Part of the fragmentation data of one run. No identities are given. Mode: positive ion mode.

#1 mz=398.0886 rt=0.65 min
strong (>30%): 398.089
medium (5-30%): 77.895 185.001 199.017 283.025 301.034
weak (<5%): 77.877 77.885 77.890 77.899 112.076 142.967 157.990 166.990 182.015 241.014 281.245 291.028 309.040 333.025 338.070

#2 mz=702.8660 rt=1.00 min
strong (>30%): 90.977 158.964 226.952
medium (5-30%): 362.926 430.914
weak (<5%): 294.939

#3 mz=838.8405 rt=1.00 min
strong (>30%): 90.977 158.964 226.952
medium (5-30%): 362.926 430.914
weak (<5%): 294.940

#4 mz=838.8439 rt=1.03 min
strong (>30%): 90.977 158.964 226.952
medium (5-30%): 362.926 430.914
weak (<5%): 77.896 294.940 448.891 498.905

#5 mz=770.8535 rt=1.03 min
strong (>30%): 90.977 158.964 226.952
medium (5-30%): 362.926 430.916
weak (<5%): 77.897 77.901 294.939

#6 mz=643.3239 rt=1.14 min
strong (>30%): 543.309 643.326
medium (5-30%): 443.211 508.273 525.298
weak (<5%): 84.082 425.199 426.176 490.264 525.220 607.298

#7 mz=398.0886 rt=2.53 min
strong (>30%): 398.089
medium (5-30%): 199.016 301.036 311.661 333.026
weak (<5%): 77.895 77.902 77.908 77.912 77.916 141.995 157.990 166.990 182.014 185.000 205.044 216.020 224.010 241.014 266.024 266.059 283.026 309.040 313.035 333.403 338.314 341.983 395.651

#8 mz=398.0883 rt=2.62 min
strong (>30%): 398.089
medium (5-30%): 199.017 283.025 301.036
weak (<5%): 112.076 141.995 157.990 166.990 182.014 184.006 185.001 201.032 210.009 216.019 224.996 241.013 252.043 265.014 266.024 266.058 269.044 291.029 309.040 313.035 333.025 337.060 338.066 356.075

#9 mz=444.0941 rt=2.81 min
strong (>30%): 398.089
medium (5-30%): 199.017 301.036
weak (<5%): 112.076 131.975 141.995 157.991 166.991 182.014 185.001 210.009 216.020 241.015 252.042 265.014 266.060 270.018 283.026 284.069 309.041 313.037 333.025 343.026 403.093

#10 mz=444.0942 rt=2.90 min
strong (>30%): 398.088
medium (5-30%): 199.017 301.035 403.091
weak (<5%): 112.076 157.991 166.991 182.015 184.007 185.002 201.033 210.010 216.020 224.996 240.044 241.017 283.026 291.031 309.041 313.038 333.027

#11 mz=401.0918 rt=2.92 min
strong (>30%): 281.093 383.124 401.094
medium (5-30%): 98.976 116.987 140.996 143.995 169.028 181.028 198.018 199.040 201.016 224.034 225.018 226.050 236.032 236.071 238.051 267.030 278.081 280.060 298.072 299.104 323.102 341.112 391.029
weak (<5%): 244.060 293.067

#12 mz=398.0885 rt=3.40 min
strong (>30%): 398.088
medium (5-30%): 157.990 199.017 283.024 301.036 313.035 333.026
weak (<5%): 112.076 141.995 143.974 166.990 174.010 182.014 185.000 197.000 201.032 216.020 228.018 241.015 252.044 266.060 276.043 291.029 294.054 309.040

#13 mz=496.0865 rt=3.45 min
strong (>30%): 496.086
medium (5-30%): 77.924 77.929 77.932 165.063 200.000 211.014 236.993 253.025 255.003 268.012 273.154 292.011 295.036 310.023 311.694 311.726 333.062 338.016 367.066 377.052 424.104 434.082 478.074
weak (<5%): 77.919 433.387

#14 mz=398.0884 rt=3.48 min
strong (>30%): 398.089
medium (5-30%): 77.927 157.990 199.017 301.036 311.702 311.736
weak (<5%): 77.922 77.931 80.982 90.047 90.948 103.113 166.991 185.000 200.023 210.010 216.019 224.997 265.015 266.059 283.025 291.031 309.041 311.662 313.035 333.026 356.077

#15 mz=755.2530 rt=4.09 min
strong (>30%): 755.255
medium (5-30%): 91.947 112.076 192.193 199.017 201.033 278.057 288.083 337.180 370.093 398.090 455.108 555.172 583.168 727.263

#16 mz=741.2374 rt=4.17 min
strong (>30%): 569.154 741.238
medium (5-30%): 112.076 199.016 201.033 226.028 238.029 256.039 370.095 397.069 398.088 455.108 512.130 541.158 586.181 713.240
weak (<5%): 183.022 213.033 224.012 224.998 240.043 252.044 268.039 278.060 281.031 340.047 410.090 427.116

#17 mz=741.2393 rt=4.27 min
strong (>30%): 741.238
medium (5-30%): 112.076 168.102 199.017 201.033 311.704 311.733 370.094 398.088 455.113 512.131 541.156 569.154
weak (<5%): 77.923 77.927 77.931 99.953 181.800 183.022 226.028 238.029 256.038 341.053 586.178 713.236

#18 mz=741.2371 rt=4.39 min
strong (>30%): 741.238
medium (5-30%): 112.076 199.017 201.033 370.094 398.086 455.112 506.349 529.733 541.159 557.206 564.611 569.153 713.246
weak (<5%): 202.040

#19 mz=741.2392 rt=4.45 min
strong (>30%): 741.237
medium (5-30%): 77.070 112.076 118.020 168.102 199.017 201.033 238.026 282.015 370.092 398.085 407.025 455.108 541.159 569.151 586.175 623.131

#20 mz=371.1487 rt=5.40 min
strong (>30%): 258.062 325.141
medium (5-30%): 113.035 212.057 257.078 307.130 371.147
weak (<5%): 84.960 86.061 86.097 95.025 212.960 230.068 256.014 283.819 311.720

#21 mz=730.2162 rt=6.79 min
strong (>30%): 730.218
medium (5-30%): 77.959 77.962 83.866 141.103 198.943 311.833 311.861 486.926 511.166 577.172 594.207
weak (<5%): 437.714 478.323

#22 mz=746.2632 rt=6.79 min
strong (>30%): 430.207 474.233 610.247 746.265
medium (5-30%): 373.186 566.221
weak (<5%): 115.916 174.099 211.153 294.191 338.217 365.120 500.219 592.236 610.149 610.340

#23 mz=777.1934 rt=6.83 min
strong (>30%): 462.144 540.130 597.152 641.177 777.195
medium (5-30%): 77.961 311.841 311.872 322.084 378.097 379.106 388.097 404.116 405.123 461.137 488.120 522.119 579.145 597.056 623.168 733.161
weak (<5%): 77.958 311.811 347.057 348.064 360.088 444.102 550.113

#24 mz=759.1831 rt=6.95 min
strong (>30%): 405.122 623.167 759.183
medium (5-30%): 77.958 137.024 194.082 291.008 311.813 311.844 311.874 347.059 348.065 361.095 365.068 387.076 404.113 470.123 487.147 540.130
weak (<5%): 77.962 125.942 211.061 318.359 330.055 357.835 599.368 697.401

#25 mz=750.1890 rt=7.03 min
strong (>30%): 513.125 750.189
medium (5-30%): 495.114 531.135
weak (<5%): 77.958 96.081 137.024 141.103 311.809 311.841 395.118 430.091 446.084 456.069 458.084 476.091 487.109 496.097 514.113 532.119 541.123 549.144 557.116 578.154 579.135 596.162 597.144 614.175

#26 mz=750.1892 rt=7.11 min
strong (>30%): 513.125 750.190
medium (5-30%): 77.960 311.821 311.852 531.135 667.148
weak (<5%): 77.952 77.956 95.979 196.013 314.155 345.721 346.741 470.131 596.164

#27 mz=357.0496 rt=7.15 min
strong (>30%): 91.058 314.934 332.945 342.997
medium (5-30%): 77.954 93.037 291.959 298.032 301.926 311.829 311.859 315.939 324.987 333.948 341.018
weak (<5%): 75.027 77.962 81.032 114.074 311.798 339.238 349.317

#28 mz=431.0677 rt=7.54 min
strong (>30%): 91.058 344.977
medium (5-30%): 114.074 133.065 367.994 415.037
weak (<5%): 77.948 77.952 80.949 93.037 311.774 311.804 326.969 399.008

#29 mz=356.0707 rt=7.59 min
strong (>30%): 91.058 285.010 286.010 356.071
medium (5-30%): 77.947 77.951 80.949 92.057 114.074 137.023 138.027 268.979 269.980 304.021 309.899 311.782 311.813
weak (<5%): 75.027 92.062 156.971 303.019 311.748

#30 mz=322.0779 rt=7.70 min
strong (>30%): 299.062
medium (5-30%): 281.051 283.031
weak (<5%): 267.000

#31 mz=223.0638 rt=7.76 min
strong (>30%): 223.064
medium (5-30%): 149.023 207.032 209.012
weak (<5%): 75.027 91.058 112.967 121.101 133.014 140.962 147.117 169.035 176.982 177.055 187.149 191.000 192.980 196.976 210.991 214.986

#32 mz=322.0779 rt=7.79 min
strong (>30%): 299.062
medium (5-30%): 281.051 283.031
weak (<5%): 266.999

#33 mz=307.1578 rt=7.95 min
strong (>30%): 214.986 229.002 307.158
medium (5-30%): 80.948 197.012 198.991 203.028 213.007 219.989 225.043 230.981 232.995 239.059 241.038 247.012 248.992 255.053 257.033 261.017 267.090 283.085 289.217
weak (<5%): 95.086 107.086 167.108 210.991 243.068 275.045

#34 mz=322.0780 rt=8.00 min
strong (>30%): 299.062
medium (5-30%): 281.051 283.030
weak (<5%): 97.102 263.239 267.000

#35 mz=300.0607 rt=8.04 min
strong (>30%): 300.062
medium (5-30%): 80.949 282.054 282.280 284.029 286.031
weak (<5%): 77.954 128.926 204.919

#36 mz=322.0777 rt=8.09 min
strong (>30%): 299.062
medium (5-30%): 281.051 283.031
weak (<5%): 267.000

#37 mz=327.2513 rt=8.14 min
strong (>30%): 95.016 327.248
medium (5-30%): 77.006
weak (<5%): 77.952 81.070 83.086 95.086 97.101 98.984 118.032 249.257 277.214 286.169 295.225 309.240 311.801 311.831

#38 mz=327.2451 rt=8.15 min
strong (>30%): 95.016 327.249
medium (5-30%): 77.006
weak (<5%): 81.070 83.086 95.086 97.101 98.985 109.031 109.101 118.032 145.068 277.217 295.224 309.238

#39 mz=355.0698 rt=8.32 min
strong (>30%): 91.058 137.024 285.010 355.070
medium (5-30%): 75.027 77.006 77.949 77.954 79.022 93.038 95.016 103.107 114.074 117.073 131.089 132.092 132.953 138.027 141.102 159.031 268.979 303.018 308.900 311.754 311.794 311.827 314.218 332.305

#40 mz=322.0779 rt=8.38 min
strong (>30%): 299.062
medium (5-30%): 281.051 281.266 283.030
weak (<5%): 77.955 267.000 311.815 311.846

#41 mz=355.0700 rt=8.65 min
strong (>30%): 91.058 285.010 355.070
medium (5-30%): 75.026 77.948 77.953 77.959 77.963 77.967 95.016 114.074 133.077 137.023 138.027 174.797 227.218 268.978 289.044 289.713 303.019 308.901 311.790 311.831 311.867 339.043

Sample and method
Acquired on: Q Exactive
Dose: 100 uM iron
Material: siderophore standard mixture
Ph: 2
Run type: standard
Title: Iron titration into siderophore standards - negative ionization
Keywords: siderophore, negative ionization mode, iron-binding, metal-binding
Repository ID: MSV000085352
